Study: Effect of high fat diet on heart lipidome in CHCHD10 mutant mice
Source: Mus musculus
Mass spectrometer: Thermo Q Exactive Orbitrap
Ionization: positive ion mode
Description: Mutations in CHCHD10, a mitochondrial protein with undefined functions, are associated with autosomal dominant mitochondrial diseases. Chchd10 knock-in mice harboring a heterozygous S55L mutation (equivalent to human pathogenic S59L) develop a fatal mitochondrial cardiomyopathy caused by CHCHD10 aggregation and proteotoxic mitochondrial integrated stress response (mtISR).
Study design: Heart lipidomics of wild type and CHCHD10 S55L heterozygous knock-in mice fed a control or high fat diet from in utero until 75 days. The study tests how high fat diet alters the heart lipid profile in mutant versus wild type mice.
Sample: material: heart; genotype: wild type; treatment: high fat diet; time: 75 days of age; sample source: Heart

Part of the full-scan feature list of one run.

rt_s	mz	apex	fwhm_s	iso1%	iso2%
1097	530.5410	2.8e6	6	-	-
1098	821.5873	1.9e6	8	-	-
1102	848.5559	3.6e6	11	33	-
1102	811.2080	1.2e6	11	-	-
1104	858.5950	3.0e6	7	-	-
1109	770.6045	4.7e6	9	52	-
1109	879.6573	2.0e6	13	-	-
1109	759.5733	1.8e6	7	-	-
1110	830.5073	3.0e6	13	-	-
1110	794.6375	2.1e6	9	-	-
1110	785.5861	1.7e6	7	-	-
1111	893.6722	5.0e6	10	70	-
1112	778.5720	5.7e6	10	47	-
1112	792.4332	2.9e6	8	-	-
1112	369.3515	2.0e6	9	34	-
1112	383.3306	2.0e6	9	-	-
1113	632.5233	1.7e6	8	-	-
1113	742.5367	1.3e6	9	-	-
1115	831.5117	1.5e6	8	-	-
1116	579.5347	3.6e6	9	41	-
1116	880.6602	1.3e6	10	-	-
1116	808.6182	9.3e5	9	-	-
1117	866.5863	2.4e6	11	-	-
1117	812.5416	1.8e6	16	-	-
1117	766.5729	1.6e6	25	-	-
1119	738.5410	2.7e6	8	52	-
1119	1092.8479	1.4e6	8	-	-
1120	825.5611	2.8e6	12	-	-
1120	842.5847	1.2e6	9	-	-
1120	772.5830	9.4e5	7	-	-
1121	908.5971	9.5e5	8	-	-
1123	798.5958	1.9e6	13	-	-
1124	816.5743	1.9e6	10	-	-
1124	826.5572	1.6e6	12	-	-
1124	767.5396	8.4e5	7	-	-
1124	844.6517	8.1e5	9	-	-
1125	780.5512	2.0e6	9	58	-
1125	856.5804	1.4e6	7	-	-
1125	798.0888	1.1e6	7	-	-
1126	692.5216	4.5e6	9	36	-
1126	772.5237	3.2e6	9	48	-
1126	740.5218	1.5e6	6	-	-
1126	848.5542	1.5e6	6	-	-
1126	798.5375	1.1e6	6	-	-
1127	810.6611	2.7e6	6	-	-
1127	888.6465	5.6e5	7	-	-
1127	665.5130	5.6e5	6	-	-
1128	846.6366	2.6e6	7	36	-
1128	884.6133	9.7e5	5	-	-
1128	627.4963	8.7e5	10	-	-
1128	803.5768	5.9e5	7	-	-
1129	577.5187	1.3e6	10	44	-
1129	647.5036	6.8e5	7	-	-
1131	806.5111	3.7e6	13	49	-
1131	631.5659	1.9e6	9	47	-
1131	806.6041	1.2e6	7	-	-
1131	532.4113	1.0e6	10	-	-
1132	337.2730	1.1e6	13	-	-
1133	855.6567	2.8e6	10	-	-
1134	784.6641	9.3e5	11	-	-
1134	341.3044	6.0e5	9	-	-
1135	1048.8235	3.1e6	9	61	-
1135	653.5497	2.1e6	8	-	-
1135	628.5113	1.7e6	11	-	-
1136	764.5597	3.0e6	11	73	-
1136	793.5898	6.3e5	13	-	-
1138	816.5501	1.8e6	12	-	-
1138	632.5242	1.2e6	6	-	-
1139	791.6108	2.3e6	12	-	-
1139	729.6056	1.2e6	7	-	-
1139	871.6802	9.7e5	14	-	-
1140	721.5824	1.9e6	9	-	-
1140	778.6491	1.6e6	9	-	-
1140	728.6014	1.5e6	10	-	-
1140	669.3331	1.2e6	7	-	-
1141	812.5509	2.9e6	12	-	-
1141	550.6278	9.8e5	14	-	-
1142	647.5034	3.3e6	10	37	-
1142	850.5711	1.9e6	8	-	-
1142	874.5720	1.4e6	13	42	-
1142	759.6317	8.9e5	14	-	-
1142	732.5534	5.9e5	13	-	-
1143	766.5719	3.1e6	9	43	-
1143	832.5838	3.1e6	9	54	-
1143	814.5416	1.7e6	8	61	-
1144	767.6036	2.1e6	7	-	-
1144	816.5861	1.5e6	6	59	-
1144	785.6519	1.2e6	5	-	-
1144	846.5962	1.1e6	6	-	-
1144	856.5820	7.7e5	6	-	-
1144	808.6206	7.6e5	8	-	-
1146	851.5727	5.8e5	7	-	-
1147	850.6291	5.5e6	10	53	16
1147	560.5006	4.9e6	7	34	6
1147	708.5559	8.7e5	6	-	-
1147	845.6727	6.3e5	7	-	-
1148	603.5351	4.7e6	9	46	-
1148	829.6782	4.4e6	10	62	16
1148	1098.0127	3.2e6	8	78	34
1148	790.5616	2.0e6	11	47	-
1148	576.4745	1.7e6	12	37	-
1148	639.6403	1.6e6	9	60	-
1148	625.6241	1.5e6	7	40	-
1148	1076.0294	1.5e6	6	87	-
1148	582.5564	1.3e6	13	41	-
1148	782.5083	1.1e6	8	61	-
1149	797.6531	3.7e6	10	52	-
1149	264.2680	8.6e5	8	-	-
1149	709.5597	7.1e5	7	-	-
1149	596.5711	5.8e5	9	-	-
1150	502.4977	2.2e6	10	40	-
1150	526.2931	2.0e6	10	30	-
1150	392.2916	1.8e6	10	-	-
1151	877.6774	4.3e6	9	52	-
1151	582.5084	3.8e6	9	31	-
1151	755.5667	2.3e6	10	-	-
1151	385.2734	2.2e6	10	31	-
1151	863.6657	1.5e6	5	-	-
1151	842.5890	7.9e5	10	-	-
1151	547.4723	7.6e5	6	-	-
1152	814.5105	4.5e6	13	64	19
1152	508.2818	2.6e6	9	28	-
1152	522.5965	1.1e6	10	20	-
1152	868.6021	1.1e6	10	-	-
1152	805.5836	8.7e5	13	-	-
1152	714.5411	8.5e5	8	-	-
1152	611.5392	7.0e5	13	-	-
1152	285.2417	2.8e5	6	-	-
1154	726.5434	1.1e6	8	-	-
1154	775.6329	8.2e5	7	-	-
1154	754.6181	2.8e5	12	-	-
1155	1004.7948	4.9e6	10	50	23
1155	774.5430	2.9e6	15	-	-
1155	641.5142	9.7e5	7	-	-
1155	514.5407	2.6e5	7	-	-
1156	888.6475	3.0e6	12	53	25
1156	768.5832	1.2e6	8	52	-
1156	573.4880	7.7e5	16	-	-
1156	820.5213	5.5e5	9	-	-
1156	869.6101	4.8e5	10	-	-
1157	742.5733	6.6e5	10	-	-
1157	610.5304	6.0e5	5	-	-
1157	689.5105	5.0e5	9	-	-
1157	651.5361	4.4e5	7	-	-
1157	768.5158	3.1e5	9	-	-
1158	602.4911	8.4e5	8	-	-
1159	608.5246	4.7e6	17	-	-
1159	586.5173	2.5e6	12	55	-
1159	808.6215	1.1e6	13	-	-
1159	623.5036	8.6e5	10	-	-
1159	665.6555	8.1e5	8	-	-
1159	528.5133	6.8e5	7	-	-
1161	876.5872	2.4e6	13	68	27
1161	848.6507	1.1e6	15	51	-
1161	591.4986	2.9e5	10	-	-
1162	820.5838	3.3e6	12	55	-
1162	1178.7610	8.6e5	8	73	-
1162	882.6723	7.9e5	12	-	-
1163	337.2732	5.7e6	16	29	-
1163	766.6107	2.4e6	12	50	-
1163	896.6887	1.5e6	12	57	-
1163	1161.7313	1.1e6	6	79	-
1163	795.5097	7.7e5	7	-	-
1163	651.6378	5.0e5	9	-	-
1163	624.5071	3.1e5	8	-	-
1164	804.6256	2.0e6	12	66	-
1164	609.5276	1.9e6	15	-	-
1164	881.6746	7.8e5	8	-	-
1164	608.5724	7.2e5	10	-	-
1164	574.4912	6.0e5	6	-	-
1164	849.6166	5.1e5	5	-	-
1164	690.5778	4.8e5	12	-	-
1165	832.5232	3.2e6	9	58	26
1165	372.3187	1.1e6	9	-	-
1165	914.6600	1.0e6	8	-	-
1165	758.6046	9.2e5	6	-	-
1165	1147.3258	6.4e5	7	101	-
1165	809.6248	4.7e5	9	-	-
1165	851.4848	3.8e5	8	-	-
1166	531.4073	2.7e6	51	38	-
1166	756.5815	2.0e6	8	18	-
1166	895.6908	1.5e6	10	-	-
1166	391.2836	8.6e5	8	-	-
1166	846.6354	7.6e5	8	57	-
1166	782.5966	7.3e5	6	-	-
1166	814.5361	7.0e5	8	-	-
1166	613.4800	4.4e5	5	-	-
1167	800.5541	4.5e6	18	49	-
1167	388.3415	7.7e5	9	-	-
1167	858.5980	6.7e5	8	66	-
1167	524.5768	6.5e5	8	-	-
1167	792.5857	6.2e5	8	-	-
1167	934.7558	4.3e5	5	-	-
1167	662.9481	3.0e5	6	-	-
1167	614.4821	2.8e5	9	-	-
1169	732.5532	1.6e6	10	-	-
1169	716.5952	7.6e5	7	-	-
1169	629.5491	7.1e5	9	-	-
1169	791.5384	7.0e5	14	-	-
1169	819.5621	6.7e5	10	-	-
